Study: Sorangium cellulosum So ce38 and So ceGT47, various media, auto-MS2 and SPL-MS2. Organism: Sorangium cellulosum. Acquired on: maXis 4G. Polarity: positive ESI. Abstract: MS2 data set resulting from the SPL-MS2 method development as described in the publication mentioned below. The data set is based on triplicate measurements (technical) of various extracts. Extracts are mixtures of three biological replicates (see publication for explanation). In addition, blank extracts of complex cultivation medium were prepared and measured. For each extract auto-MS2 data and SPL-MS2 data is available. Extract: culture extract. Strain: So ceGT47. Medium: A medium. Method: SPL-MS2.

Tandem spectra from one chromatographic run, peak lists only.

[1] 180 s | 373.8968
peakList = [(357.2232, 100), (211.1565, 100), (356.2398, 71), (339.2133, 53), (313.1946, 46), (329.2309, 43), (286.1516, 43), (340.1977, 39), (268.1394, 34), (312.2043, 33), (303.1802, 29), (256.1753, 24), (244.1651, 23), (240.1419, 23), (358.2257, 23), (228.1835, 22), (209.0937, 21), (322.1889, 19)]

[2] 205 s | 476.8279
peakList = [(233.1646, 100), (261.1590, 62), (450.7360, 53), (246.1563, 34), (226.1192, 31), (460.2161, 30), (324.8383, 29), (451.2374, 29), (420.2086, 26), (175.1181, 24), (469.2422, 24), (234.1671, 24), (284.1240, 24), (385.2298, 24), (424.2199, 22), (262.1628, 21), (428.7222, 20), (469.7376, 19)]

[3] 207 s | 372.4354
peakList = [(244.1657, 100), (331.1964, 60), (226.1558, 16), (340.1813, 12), (201.1238, 12), (245.1698, 10), (187.1075, 9), (282.1810, 8), (332.1987, 8), (159.1146, 7), (313.1831, 6), (185.0916, 6), (157.0982, 6), (209.1255, 5), (173.1278, 5), (270.1896, 5), (287.8545, 5), (364.2086, 5)]

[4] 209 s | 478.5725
peakList = [(253.1188, 100), (199.1806, 99), (227.1756, 50), (249.1606, 27), (254.1222, 19), (233.1653, 14), (277.1551, 13), (236.0916, 13), (366.2003, 11), (200.1826, 11), (469.2509, 8), (228.1768, 8), (244.1667, 7), (211.1455, 7), (253.0911, 7), (450.7360, 6), (357.1952, 6), (272.1224, 6)]

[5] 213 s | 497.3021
peakList = [(253.1659, 100), (270.1924, 60), (283.1287, 56), (182.0813, 52), (369.2595, 51), (341.2651, 31), (315.1664, 21), (347.2053, 19), (383.7317, 18), (397.7288, 17), (352.2334, 17), (265.1176, 16), (185.0932, 16), (479.7597, 15), (325.1508, 14), (165.0559, 14), (479.2620, 14), (237.1231, 13)]

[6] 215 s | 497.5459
peakList = [(253.1660, 100), (283.1295, 74), (441.9494, 60), (442.2839, 55), (369.2600, 55), (270.1927, 53), (182.0815, 49), (397.7289, 32), (341.2663, 30), (479.2603, 26), (398.2310, 23), (347.2062, 23), (333.2084, 22), (315.1656, 20), (352.2340, 19), (370.2631, 18), (242.1123, 18), (325.1494, 18)]

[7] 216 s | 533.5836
peakList = [(476.7390, 100), (356.1446, 56), (257.1243, 55), (477.2409, 49), (227.1026, 36), (455.2126, 32), (467.7344, 28), (477.7412, 21), (385.1829, 20), (199.1078, 19), (368.1553, 19), (239.1136, 18), (358.1578, 16), (259.0932, 15), (427.2182, 14), (266.1241, 14), (498.2673, 14), (468.2320, 14)]

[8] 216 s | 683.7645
peakList = [(358.1719, 100), (226.1191, 22), (359.1747, 20), (341.1447, 12), (457.2398, 11), (227.1760, 11), (261.1195, 8), (355.1970, 4), (454.2648, 4), (244.0921, 3), (458.2413, 3), (198.1239, 3)]

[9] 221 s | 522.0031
peakList = [(299.2076, 100), (271.2119, 54), (223.1085, 49), (418.2787, 46), (450.7319, 32), (300.2093, 32), (186.1238, 26), (281.1965, 24), (478.2052, 22), (231.1497, 22), (446.2757, 21), (282.1844, 21), (226.1204, 20), (213.1216, 19), (499.2615, 19), (211.1452, 17), (272.2168, 17), (333.1981, 16)]

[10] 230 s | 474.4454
peakList = [(283.0597, 100), (454.7820, 26), (223.1089, 15), (408.7215, 14), (354.1771, 13), (186.1239, 13), (464.2254, 12), (353.1917, 12), (197.1291, 11), (263.1382, 11), (452.9153, 11), (439.2645, 10), (371.2035, 10), (195.0801, 10), (358.2064, 10), (455.2853, 10), (455.7854, 9), (257.1258, 9)]

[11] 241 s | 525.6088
peakList = [(303.1631, 100), (389.1923, 83), (426.2234, 38), (317.1613, 35), (245.1283, 32), (292.1398, 32), (361.1972, 28), (366.6946, 24), (390.1942, 22), (426.7233, 21), (352.6971, 20), (463.2556, 18), (317.6629, 17), (367.1979, 16), (264.1466, 15), (430.2467, 14), (217.1340, 13), (429.7470, 13)]

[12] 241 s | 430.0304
peakList = [(253.1660, 100), (270.1931, 51), (341.2662, 25), (352.2341, 22), (426.2818, 19), (318.1460, 18), (369.2598, 15), (303.1633, 15), (317.1621, 14), (221.0956, 13), (201.1244, 12), (215.1397, 12), (254.1663, 9), (228.1698, 9), (366.6966, 9), (183.1125, 8), (412.2465, 8), (185.1017, 8)]

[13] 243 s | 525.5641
peakList = [(303.1633, 100), (389.1922, 79), (317.1610, 59), (292.1397, 49), (361.1978, 39), (426.2237, 30), (245.1288, 26), (366.6939, 25), (352.6974, 24), (390.1931, 24), (491.7982, 22), (217.1338, 21), (317.6640, 21), (171.1504, 18), (264.1461, 18), (476.9401, 16), (463.2531, 15), (426.7228, 15)]

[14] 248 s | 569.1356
peakList = [(476.7397, 100), (477.2407, 51), (356.1444, 39), (257.1249, 29), (227.1035, 26), (455.2126, 21), (467.7340, 20), (199.1078, 15), (468.2332, 13), (385.1822, 12), (477.7416, 12), (239.1145, 11), (368.1551, 11), (358.1579, 10), (367.1724, 10), (498.2660, 9), (427.2180, 9), (417.2112, 8)]

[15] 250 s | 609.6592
peakList = [(443.7343, 100), (444.2352, 40), (517.2682, 33), (517.7700, 22), (512.2447, 18), (444.7378, 17), (185.1287, 12), (441.2069, 11), (295.1398, 9), (276.1555, 8), (332.1971, 8), (415.1920, 8), (242.1140, 7), (313.1495, 7), (513.2467, 6), (518.2687, 6), (446.2592, 5), (287.1765, 5)]

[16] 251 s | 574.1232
peakList = [(358.1720, 100), (308.1719, 66), (379.2082, 63), (341.1454, 45), (261.1191, 34), (212.1034, 25), (244.0932, 23), (359.1735, 17), (351.2126, 16), (309.1754, 16), (324.1194, 15), (476.2599, 15), (266.1243, 11), (380.2117, 11), (209.1039, 10), (342.1498, 9), (298.1752, 8), (230.1140, 7)]

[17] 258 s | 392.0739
peakList = [(227.1760, 100), (199.1805, 42), (326.2441, 33), (226.1186, 23), (341.1457, 21), (228.1787, 16), (358.1711, 15), (244.0923, 13), (227.0659, 12), (324.1184, 11), (243.1081, 11), (370.7001, 9), (327.2452, 8), (200.1837, 8), (261.1185, 8), (324.2285, 8), (213.1597, 8), (211.1440, 7)]

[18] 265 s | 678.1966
peakList = [(466.2650, 100), (467.2685, 34), (351.2018, 30), (323.2054, 10), (563.3527, 10), (676.3416, 10), (254.1500, 9), (369.2126, 8), (213.1599, 8), (352.2062, 6), (310.2109, 5), (564.3586, 5), (252.1353, 4), (233.1657, 4), (271.0594, 4), (360.1938, 4), (450.2674, 3), (261.1594, 3)]

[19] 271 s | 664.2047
peakList = [(607.2950, 100), (607.7958, 74), (356.1447, 40), (227.1024, 25), (518.2333, 25), (608.2975, 24), (568.2954, 23), (455.2119, 23), (524.2764, 22), (467.7343, 22), (598.7841, 22), (458.7288, 17), (598.2902, 17), (199.1081, 15), (646.2914, 14), (280.1290, 13), (599.2852, 13), (417.2101, 13)]

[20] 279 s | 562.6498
peakList = [(187.1081, 100), (229.1181, 49), (334.1760, 41), (201.1239, 12), (245.1293, 11), (188.1122, 11), (335.1791, 10), (217.1347, 8), (330.1816, 6), (376.1847, 6), (427.2323, 4), (202.1270, 4), (326.1703, 4), (388.1488, 4), (377.1883, 4), (473.2382, 4), (235.1084, 4), (319.1761, 4)]

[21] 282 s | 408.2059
peakList = [(243.1347, 100), (279.1700, 84), (166.0864, 43), (225.1238, 31), (197.1293, 22), (408.2119, 19), (345.1793, 17), (244.1380, 17), (391.1857, 16), (232.0969, 14), (186.0915, 13), (322.1848, 12), (280.1749, 11), (233.1635, 11), (390.2010, 9), (198.1121, 7)]

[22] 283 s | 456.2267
peakList = [(292.6802, 100), (197.1280, 42), (286.1507, 31), (215.1384, 30), (187.1444, 27), (438.2805, 25), (282.1825, 24), (169.0965, 22), (303.1760, 22), (293.1812, 21), (295.0600, 18), (251.1515, 17), (253.1665, 16), (359.2390, 14), (229.1553, 14), (416.2587, 13), (288.1996, 12), (421.2556, 12)]

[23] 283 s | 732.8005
peakList = [(569.7773, 100), (570.2774, 66), (626.3190, 42), (213.1603, 40), (626.8188, 40), (570.7803, 19), (627.3237, 12), (585.2955, 10), (326.2439, 10), (185.1657, 9), (325.1869, 9), (571.2815, 7), (471.7185, 7), (326.1850, 7), (584.3513, 7), (439.2277, 7), (554.2533, 6), (561.2678, 6)]

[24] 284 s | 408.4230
peakList = [(243.1337, 100), (279.1698, 68), (197.1282, 23), (345.1803, 22), (280.1727, 15), (225.1231, 14), (166.0868, 14), (232.0962, 12), (198.1113, 12), (390.2019, 9), (244.1370, 9), (396.2283, 8), (396.7264, 8), (391.1873, 7), (186.0910, 7), (313.6843, 6)]

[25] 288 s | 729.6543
peakList = [(355.1971, 100), (454.2646, 75), (525.3018, 53), (426.2696, 45), (630.3225, 42), (426.2335, 40), (327.2033, 28), (570.2684, 25), (455.2638, 24), (427.2744, 24), (256.1288, 24), (570.7708, 23), (631.3234, 20), (276.1349, 18), (328.2051, 18), (329.1804, 17), (213.1606, 16), (356.1987, 16)]

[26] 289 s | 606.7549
peakList = [(392.1812, 100), (227.1036, 38), (244.1289, 36), (550.2728, 31), (277.1176, 26), (550.7755, 20), (199.1082, 15), (356.1449, 13), (247.1446, 13), (245.1320, 13), (551.2767, 12), (541.2697, 10), (404.1907, 10), (542.5364, 9), (393.1843, 8), (455.2125, 8), (374.1729, 8), (417.2095, 8)]

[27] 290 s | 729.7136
peakList = [(454.2633, 100), (355.1965, 87), (630.3223, 65), (426.2698, 63), (525.3002, 49), (426.2325, 48), (327.2015, 39), (455.2682, 37), (550.2722, 35), (392.1834, 34), (254.1487, 28), (197.1296, 27), (256.1295, 27), (385.2460, 26), (631.3275, 21), (626.8109, 19), (311.1718, 18), (527.3061, 18)]

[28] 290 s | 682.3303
peakList = [(299.1710, 100), (228.1338, 66), (476.7389, 27), (300.1739, 20), (356.1449, 20), (367.2325, 19), (257.1249, 18), (455.2126, 18), (498.2617, 14), (227.1021, 14), (385.1815, 13), (412.2537, 11), (384.2596, 11), (477.2428, 10), (219.1501, 10), (427.2172, 9), (568.2965, 9), (229.1372, 9)]

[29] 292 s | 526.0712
peakList = [(243.1430, 100), (209.0939, 100), (185.1283, 94), (374.1703, 93), (311.1728, 89), (197.1286, 86), (417.2225, 82), (417.7222, 79), (362.2041, 77), (294.1555, 72), (169.1341, 69), (227.1028, 69), (226.1189, 67), (233.1288, 59), (261.1236, 59), (245.1290, 53), (199.1094, 52), (217.1337, 51)]

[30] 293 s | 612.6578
peakList = [(249.1595, 100), (277.1550, 76), (242.1507, 21), (223.1077, 20), (578.3260, 20), (250.1631, 18), (278.1590, 15), (371.2031, 12), (595.3188, 12), (257.1235, 11), (482.2350, 10), (314.1829, 10), (481.2500, 9), (356.2285, 9), (370.2097, 8), (224.1111, 8), (487.2936, 8), (456.2885, 8)]
